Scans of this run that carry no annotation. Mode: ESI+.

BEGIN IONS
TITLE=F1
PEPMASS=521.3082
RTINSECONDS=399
521.307 100
519.334 36
519.243 10
512.752 8
480.978 8
478.145 8
443.236 9
434.837 12
394.158 10
381.210 9
274.126 9
273.039 9
271.114 8
216.991 8
194.118 10
161.062 9
159.128 12
147.119 9
END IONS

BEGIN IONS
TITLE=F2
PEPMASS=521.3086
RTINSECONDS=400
521.309 100
519.328 12
485.796 5
485.232 6
475.338 5
423.319 6
390.048 5
356.208 5
336.194 5
289.684 5
244.112 5
215.014 5
196.027 7
189.019 5
188.062 5
175.081 6
163.074 6
155.077 5
END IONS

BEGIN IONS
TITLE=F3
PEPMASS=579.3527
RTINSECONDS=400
579.348 100
577.362 7
577.312 8
576.403 16
569.382 7
513.361 6
371.216 6
319.119 7
305.104 6
271.325 7
251.140 6
241.099 10
227.122 6
208.133 6
189.087 6
167.097 6
141.068 6
130.074 9
END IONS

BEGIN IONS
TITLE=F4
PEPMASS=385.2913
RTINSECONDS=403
385.292 100
383.020 4
367.689 4
334.726 4
327.151 4
325.110 4
324.342 5
315.114 4
287.196 4
287.125 5
263.127 5
247.007 4
215.172 5
199.172 4
181.046 4
163.075 4
154.080 5
123.112 5
END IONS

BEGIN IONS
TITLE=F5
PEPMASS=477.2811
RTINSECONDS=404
477.280 100
475.310 7
475.239 6
474.341 6
439.186 6
431.270 6
385.248 7
381.227 7
374.141 9
372.203 6
341.143 8
287.136 8
263.082 6
244.081 6
226.185 7
155.068 6
105.067 7
100.904 6
END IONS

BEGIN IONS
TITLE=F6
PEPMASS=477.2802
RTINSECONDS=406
477.283 100
475.315 4
460.016 3
456.237 3
440.250 3
405.216 3
401.280 3
366.164 4
349.193 4
337.149 3
336.673 3
330.168 4
313.281 4
253.125 3
209.099 3
203.161 4
199.046 3
161.058 3
END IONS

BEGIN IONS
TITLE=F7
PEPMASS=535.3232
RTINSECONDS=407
535.324 100
533.796 2
533.392 7
533.336 3
532.386 23
531.387 4
513.899 2
438.665 2
329.232 2
296.194 2
262.917 4
261.046 3
241.105 2
234.098 2
215.044 3
185.048 2
178.041 2
159.091 3
END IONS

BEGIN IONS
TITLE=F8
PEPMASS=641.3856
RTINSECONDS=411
641.387 100
639.404 35
639.312 8
638.373 12
637.376 21
619.401 6
498.305 7
498.256 6
497.306 15
497.243 12
488.226 7
386.166 8
287.163 7
273.183 7
260.094 14
259.091 7
189.050 10
173.096 8
END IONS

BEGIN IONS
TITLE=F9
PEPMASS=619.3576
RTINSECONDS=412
619.353 25
617.827 11
617.350 23
617.292 12
616.395 15
573.347 10
493.549 12
484.253 10
475.318 14
443.242 11
345.162 10
331.188 14
329.179 12
314.276 44
313.274 100
311.159 10
189.123 12
139.140 12
END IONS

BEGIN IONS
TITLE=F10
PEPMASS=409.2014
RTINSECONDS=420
409.199 100
407.294 9
407.188 7
371.154 8
349.196 26
344.224 12
343.218 21
331.166 8
317.212 9
308.157 7
289.189 8
285.138 10
277.143 9
263.097 8
213.063 7
197.093 7
194.120 9
149.096 7
END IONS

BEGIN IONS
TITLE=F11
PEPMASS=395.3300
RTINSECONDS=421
393.210 76
379.332 30
379.216 36
377.321 47
331.155 28
329.177 33
313.222 33
295.283 33
287.057 28
267.165 28
263.156 29
237.168 28
195.123 100
183.211 27
159.118 37
144.990 38
135.044 30
46.066 34
END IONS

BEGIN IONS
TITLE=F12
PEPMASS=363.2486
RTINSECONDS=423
363.249 100
361.355 5
361.226 6
361.165 5
322.177 5
314.789 5
301.185 6
289.091 5
287.314 7
286.309 8
284.331 9
273.174 5
269.072 5
258.262 5
211.136 5
179.096 6
161.063 5
141.018 5
END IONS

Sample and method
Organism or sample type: Cyanobacteria
Acquired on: maXis
Study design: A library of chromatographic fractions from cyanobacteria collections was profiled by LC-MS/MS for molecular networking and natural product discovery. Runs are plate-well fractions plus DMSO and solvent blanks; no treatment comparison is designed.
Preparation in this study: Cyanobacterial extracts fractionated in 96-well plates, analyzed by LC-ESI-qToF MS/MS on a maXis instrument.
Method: LC-ESI-qToF MS/MS, maXis
Data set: Cyanobacteria
